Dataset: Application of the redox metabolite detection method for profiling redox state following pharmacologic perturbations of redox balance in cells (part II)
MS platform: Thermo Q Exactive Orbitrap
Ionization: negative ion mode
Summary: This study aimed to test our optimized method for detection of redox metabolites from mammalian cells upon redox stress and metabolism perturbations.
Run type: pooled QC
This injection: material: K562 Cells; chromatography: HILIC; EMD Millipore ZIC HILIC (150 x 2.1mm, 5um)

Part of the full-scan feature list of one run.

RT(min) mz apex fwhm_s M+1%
13.56 287.039 1.0e5 22 -
13.56 223.088 9.2e4 21 -
13.56 153.113 7.1e4 17 -
13.56 351.011 6.0e4 15 -
13.60 94.981 9.5e5 22 -
13.60 347.026 3.6e5 22 15
13.60 264.952 1.2e5 68 -
13.60 285.038 7.3e4 22 -
13.60 223.029 7.0e4 175 -
13.63 240.052 5.5e5 10 11
13.63 229.959 2.6e5 22 -
13.63 440.022 2.4e5 12 13
13.63 133.014 1.9e5 98 -
13.63 163.025 6.8e4 39 -
13.63 337.042 5.7e4 12 -
13.65 342.045 8.2e5 13 13
13.67 216.052 2.3e5 13 -
13.67 364.027 2.2e5 13 -
13.67 159.528 1.7e5 13 -
13.67 462.004 1.7e5 13 -
13.67 663.117 9.8e4 10 27
13.67 146.046 9.3e4 24 -
13.67 358.010 8.7e4 13 -
13.67 386.009 7.2e4 14 31
13.70 483.986 7.4e4 14 -
13.74 91.022 8.1e5 22 -
13.74 127.004 1.6e5 41 -
13.78 94.981 9.3e5 11 -
13.78 122.033 9.5e4 78 -
13.78 228.932 6.1e4 16 -
13.81 94.993 1.8e5 89 -
13.81 188.940 1.2e5 50 -
13.89 128.035 7.8e5 9 -
13.89 112.988 8.5e4 20 -
13.91 337.028 5.7e4 9 -
13.92 94.981 9.1e5 9 -
13.92 235.079 2.0e5 13 9
13.92 315.046 1.2e5 12 -
13.92 301.051 9.5e4 11 -
13.92 231.948 7.0e4 17 -
13.94 295.034 7.5e4 12 -
13.96 174.017 6.3e4 89 -
14.00 489.158 1.3e5 12 19
14.00 407.145 1.1e5 10 -
14.00 384.193 8.6e4 37 -
14.00 279.069 7.3e4 11 -
14.00 587.276 6.5e4 8 -
14.03 91.022 8.4e5 26 -
14.03 271.081 4.0e5 37 -
14.03 565.294 3.6e5 28 24
14.03 445.194 3.5e5 29 15
14.03 178.060 3.5e5 41 -
14.03 176.028 3.4e5 98 21
14.03 115.076 3.1e5 54 -
14.03 89.024 3.0e5 65 -
14.03 391.181 2.7e5 37 -
14.03 173.096 2.4e5 11 -
14.03 467.176 1.8e5 35 14
14.03 196.090 8.9e4 41 -
14.03 663.272 8.2e4 10 18
14.03 543.170 8.0e4 11 -
14.03 250.145 6.9e4 44 -
14.07 156.078 9.9e5 11 -
14.07 145.014 2.3e5 50 -
14.07 815.402 9.7e4 26 26
14.07 739.408 9.6e4 26 -
14.07 173.095 8.7e4 17 -
14.07 369.188 8.6e4 30 -
14.07 144.111 6.2e4 317 -
14.10 94.981 9.8e5 11 -
14.10 154.062 3.3e5 41 -
14.10 385.163 1.5e5 32 -
14.10 145.051 7.9e4 94 -
14.10 173.117 6.8e4 9 -
14.10 989.515 6.4e4 22 -
14.10 385.173 6.1e4 16 -
14.10 118.041 5.8e4 162 -
14.12 619.308 5.5e5 24 25
14.14 348.221 3.3e5 22 15
14.14 173.112 3.2e5 9 -
14.14 169.098 2.6e5 37 -
14.14 559.276 1.7e5 24 20
14.14 869.557 1.5e5 15 43
14.14 239.140 1.1e5 63 24
14.14 294.135 8.3e4 33 -
14.14 112.988 7.8e4 6 -
14.14 238.128 6.8e4 49 -
14.14 158.127 6.1e4 345 -
14.18 174.102 7.0e5 24 -
14.18 117.019 1.9e5 78 -
14.18 891.539 1.5e5 19 40
14.18 755.374 9.7e4 24 -
14.18 195.051 8.5e4 35 -
14.18 132.080 8.3e4 17 -
14.18 77.274 6.3e4 17 -
14.18 913.520 6.1e4 19 -
14.18 154.999 5.8e4 92 -
14.21 717.426 3.3e5 22 29
14.21 173.097 3.0e5 22 -
14.21 183.113 2.9e5 24 -
14.21 73.030 2.9e5 46 -
14.21 543.312 2.5e5 24 26
14.21 251.094 1.7e5 36 3
14.21 433.175 1.3e5 27 -
14.21 967.535 1.0e5 17 42
14.21 557.306 8.7e4 19 35
14.21 719.402 8.3e4 19 -
14.21 157.081 8.0e4 24 -
14.21 173.118 7.5e4 9 -
14.21 733.391 6.9e4 19 -
14.25 170.997 1.2e5 127 -
14.25 188.020 9.6e4 46 -
14.25 531.336 7.5e4 19 -
14.25 173.091 6.6e4 24 -
14.25 190.036 6.0e4 41 -
14.25 705.452 5.9e4 11 -
14.28 121.030 7.4e5 9 -
14.28 143.108 5.6e5 15 -
14.28 237.125 4.8e5 89 -
14.28 293.176 3.5e5 89 17
14.28 235.122 2.7e5 62 -
14.28 99.009 2.0e5 159 -
14.32 370.203 3.5e5 29 -
14.32 229.062 3.0e5 38 -
14.32 641.291 1.8e5 26 -
14.32 173.113 1.8e5 15 -
14.32 421.227 9.6e4 116 -
14.32 407.145 9.1e4 20 -
14.32 761.391 6.8e4 28 -
14.32 581.259 6.5e4 19 -
14.32 241.218 5.8e4 163 -
14.36 91.022 8.2e5 66 -
14.39 127.999 9.0e4 41 -
14.39 213.085 8.2e4 43 -
14.43 293.064 4.6e5 25 5
14.43 211.061 5.9e4 15 -
14.45 235.079 2.6e5 24 9
14.45 279.069 7.8e4 22 -
14.47 129.019 4.8e5 66 -
14.47 295.034 1.1e5 25 -
14.47 335.027 6.6e4 20 -
14.50 315.046 1.4e5 21 -
14.50 172.958 9.5e4 41 -
14.50 194.947 6.6e4 46 -
14.54 89.024 2.7e5 11 -
14.54 94.993 2.0e5 17 -
14.61 301.051 1.2e5 25 -
14.61 337.028 7.8e4 22 -
14.65 187.120 1.6e5 18 -
14.68 143.108 5.0e5 15 -
14.72 121.030 8.5e5 33 -
14.72 213.982 4.9e5 28 7
14.76 116.929 1.0e5 55 -
14.79 96.970 6.7e5 13 -
14.79 152.927 9.1e4 195 -
14.79 194.906 7.1e4 53 -
14.83 128.035 7.1e5 7 -
14.83 122.968 1.9e5 31 -
14.83 78.959 1.5e5 37 -
14.87 94.993 2.5e5 18 -
14.87 73.030 2.4e5 66 -
14.94 143.108 5.0e5 11 -
14.94 112.937 8.4e4 11 -
14.98 128.035 7.9e5 15 -
14.98 112.988 7.2e4 186 -
15.01 94.981 8.5e5 24 -
15.01 90.971 3.4e5 59 -
15.01 89.025 2.8e5 53 -
15.01 216.929 9.5e4 92 -
15.09 96.970 6.0e5 9 -
15.12 100.986 2.6e5 98 -
15.12 258.892 7.7e4 153 -
15.12 220.900 5.9e4 68 -
15.16 143.108 4.4e5 11 -
15.16 94.993 2.8e5 11 -
15.16 260.892 6.4e4 104 -
15.19 96.970 6.0e5 9 -
15.19 122.968 2.1e5 33 -
15.19 158.944 1.3e5 243 -
15.19 192.920 1.3e5 184 -
15.23 118.952 1.1e5 191 -
15.23 280.874 7.3e4 129 -
15.27 121.030 6.6e5 13 -
15.27 78.959 1.4e5 24 -
15.34 128.035 6.9e5 9 -
15.38 96.970 5.7e5 9 -
15.38 94.993 2.7e5 13 -
15.49 121.030 6.6e5 11 -
15.49 115.077 2.7e5 15 -
15.52 94.993 2.8e5 9 -
15.60 121.030 6.9e5 31 -
15.60 143.108 4.6e5 13 -
15.60 100.986 2.6e5 77 -
15.63 213.982 6.3e5 28 8
15.71 115.077 2.7e5 15 -
15.71 129.019 2.6e5 190 7
15.78 444.948 2.5e5 27 18
15.82 94.981 8.0e5 13 -
15.82 96.970 5.3e5 20 -
15.82 245.954 1.1e5 25 -
15.82 214.000 5.7e4 116 -
15.85 99.009 1.2e5 195 -
15.92 94.993 3.1e5 24 -
16.11 122.968 2.3e5 44 -
16.14 166.054 3.7e5 345 -
16.18 121.030 5.8e5 24 -
16.18 73.030 2.5e5 24 -
16.29 78.959 1.3e5 35 -
16.40 128.035 7.2e5 22 -
16.40 143.108 4.8e5 31 -
16.40 140.966 5.8e4 237 -
16.44 94.981 7.6e5 9 -
16.51 85.030 7.4e4 177 -
16.58 94.981 7.4e5 11 -
16.58 143.108 5.2e5 13 -
16.62 96.970 4.3e5 9 -
16.65 74.994 6.7e4 254 -
16.73 115.077 2.5e5 15 -
16.76 96.970 4.1e5 15 -
16.84 172.971 1.4e5 221 -
16.87 128.035 5.6e5 22 -
16.87 135.030 2.3e5 179 -
16.95 156.949 6.2e4 226 -
17.09 96.970 4.6e5 11 -
17.09 176.942 8.0e4 234 -
17.09 328.926 6.5e4 169 -
17.13 94.981 7.8e5 37 -
17.13 143.108 4.8e5 9 -
17.13 94.993 4.4e5 72 -
17.13 138.020 1.5e5 83 -
17.17 90.971 3.5e5 105 -
17.17 156.943 2.8e5 241 -
17.20 78.959 8.5e4 53 -
17.24 154.960 8.8e4 223 -
17.28 91.022 7.3e5 15 -
17.28 96.970 4.0e5 46 -
17.31 128.035 5.9e5 15 -
17.31 121.030 5.1e5 18 -
17.31 143.108 4.7e5 15 -
17.35 94.993 4.4e5 15 -
17.35 90.971 3.1e5 33 -
17.35 168.961 5.7e4 171 -
17.49 250.948 1.4e5 188 -
17.53 121.030 5.1e5 7 -
17.57 91.022 7.1e5 7 -
17.60 128.035 5.3e5 11 -
17.60 94.993 4.7e5 11 -
17.71 143.108 4.4e5 13 -
17.75 254.919 1.1e5 207 -
17.79 115.077 2.8e5 46 -
17.86 396.961 6.8e4 31 16
17.92 394.966 7.3e5 31 17
17.93 94.993 4.9e5 13 -
17.93 78.959 8.5e4 48 -
17.97 143.108 4.7e5 9 -
17.97 121.030 4.6e5 18 -
18.01 222.915 2.1e5 233 -
18.01 234.945 5.7e4 97 -
18.04 94.981 7.0e5 7 -
18.19 194.952 1.1e5 191 -
18.22 121.030 4.0e5 20 -
18.26 94.981 6.6e5 15 -
18.37 335.017 7.3e4 270 13
18.37 158.909 6.1e4 24 -
18.41 143.108 4.5e5 20 -
18.41 160.910 6.2e4 28 -
18.44 94.993 5.1e5 44 -
18.44 156.909 1.9e5 26 -
18.48 180.958 6.8e4 232 -
18.52 224.916 1.5e5 240 -
18.52 262.908 1.3e5 72 -
18.52 264.908 8.9e4 50 -
18.52 246.930 7.1e4 71 -
18.54 394.852 9.0e4 11 -
18.55 434.844 8.1e4 10 -
18.59 128.035 5.2e5 11 -
18.59 311.892 1.0e5 7 -
18.59 370.873 9.1e4 11 -
18.59 291.895 8.7e4 10 -
18.59 500.816 5.8e4 9 -
18.61 344.878 1.2e5 8 -
18.61 436.845 8.7e4 11 -
18.61 364.874 8.7e4 9 -
18.61 478.858 7.7e4 8 -
18.61 396.862 6.9e4 7 -
18.63 121.030 3.1e5 22 -
18.63 120.972 2.4e5 114 -
18.63 397.860 1.3e5 4 -
18.63 386.881 1.3e5 7 -
18.63 450.842 9.2e4 6 -
18.63 417.856 8.0e4 7 -
18.63 439.863 7.8e4 8 -
18.63 505.835 7.7e4 7 -
18.63 356.885 7.4e4 5 -
18.63 449.844 7.4e4 5 -
18.63 376.865 7.2e4 9 -
18.63 661.774 6.1e4 6 41
18.63 556.808 6.0e4 10 -
18.63 641.778 5.8e4 8 -
18.63 588.795 5.7e4 8 -
18.65 644.787 5.9e4 6 -
18.66 143.108 5.8e5 89 -
18.66 117.019 1.8e5 212 -
18.70 864.723 9.6e4 9 -
18.70 134.986 8.8e4 112 -
18.70 555.809 5.9e4 9 -
18.73 80.965 2.1e5 94 -
18.73 87.045 1.4e5 109 -
18.73 112.052 1.3e5 158 -
18.73 332.901 5.8e4 4 -
18.77 138.020 1.4e5 70 -
18.77 275.013 9.3e4 4 -
18.77 492.843 6.3e4 5 -
18.81 94.981 8.2e5 52 -
18.81 115.076 3.2e5 143 -
18.81 82.975 2.4e5 9 -
18.81 228.942 2.0e5 11 -
18.81 235.170 1.2e5 10 -
18.84 256.927 2.6e5 18 -
18.84 129.092 1.6e5 371 -
18.84 294.886 1.6e5 6 -
18.84 328.880 1.3e5 10 -
18.88 908.711 6.8e5 21 -
18.88 277.925 6.4e5 13 -
18.88 228.920 4.4e5 11 -
18.88 270.942 4.0e5 23 -
18.88 102.990 3.0e5 30 -
18.88 343.897 2.5e5 6 -
18.88 826.734 2.3e5 11 -
18.88 362.891 2.2e5 9 -
18.88 306.922 2.1e5 16 -
18.88 296.919 1.6e5 15 -
18.88 224.916 1.2e5 6 -
18.90 653.795 6.2e4 23 -
18.91 145.984 1.1e6 30 -
18.91 80.012 8.9e5 30 -
18.91 526.828 5.5e5 19 -
18.91 171.960 5.3e5 23 -
18.91 983.676 4.3e5 11 -
18.91 73.030 3.4e5 74 -
18.91 207.953 3.3e5 28 -
18.91 334.917 2.2e5 11 -
18.91 91.639 2.1e5 17 -
18.91 153.997 2.0e5 92 -
18.91 286.891 1.5e5 6 -
18.91 402.884 1.4e5 15 -
18.91 449.862 1.1e5 6 -
18.93 683.443 2.2e5 27 -
18.93 438.865 1.4e5 9 -
18.93 400.890 9.7e4 13 -
18.93 389.877 5.8e4 9 -
18.95 652.791 9.1e5 17 -
18.95 484.851 8.9e5 21 -
18.95 970.688 7.1e5 19 -
18.95 188.930 5.5e5 15 -
18.95 295.405 4.4e5 13 -
18.95 758.759 3.9e5 17 -
18.95 560.317 3.4e5 14 51
18.95 310.935 2.8e5 23 -
18.95 237.932 2.5e5 12 -
18.95 293.176 1.5e5 6 -
18.97 666.282 2.5e5 18 75
18.98 791.744 1.1e6 15 -
18.98 401.370 1.0e6 17 -
18.98 368.384 8.2e5 19 -
18.98 453.850 7.2e5 12 -
18.98 877.713 5.8e5 21 -
18.98 864.723 5.5e5 21 -
18.98 202.953 4.0e5 23 -
18.98 480.853 3.1e5 19 -
18.98 580.313 3.0e5 15 -
18.98 294.886 2.7e5 13 -
18.98 190.955 2.6e5 11 -
18.98 100.002 2.4e5 13 -
18.98 482.871 2.1e5 12 -
18.98 372.894 1.8e5 21 -
18.98 303.909 1.7e5 13 -
19.00 686.280 3.1e5 19 63
19.00 633.297 2.4e5 16 54
19.00 654.791 6.3e4 21 -
19.02 314.900 1.0e6 18 -
19.02 897.708 8.1e5 21 -
19.02 188.948 5.1e5 19 -
19.02 228.944 4.5e5 6 -
19.02 82.975 4.4e5 9 -
19.02 204.971 4.4e5 28 -
19.02 122.972 4.3e5 9 -
19.02 547.828 4.0e5 19 50
19.02 294.921 3.3e5 6 -
19.02 950.692 3.1e5 24 -
19.02 167.961 3.0e5 30 -
19.02 376.907 3.0e5 21 -
19.02 613.301 2.9e5 16 -
19.02 400.896 2.8e5 15 -
19.02 416.900 2.7e5 15 -
19.02 270.929 1.5e5 14 -
19.04 683.777 7.7e4 19 -
19.05 844.727 7.4e5 23 -
19.05 246.942 7.1e5 26 -
19.05 348.888 6.5e5 15 -
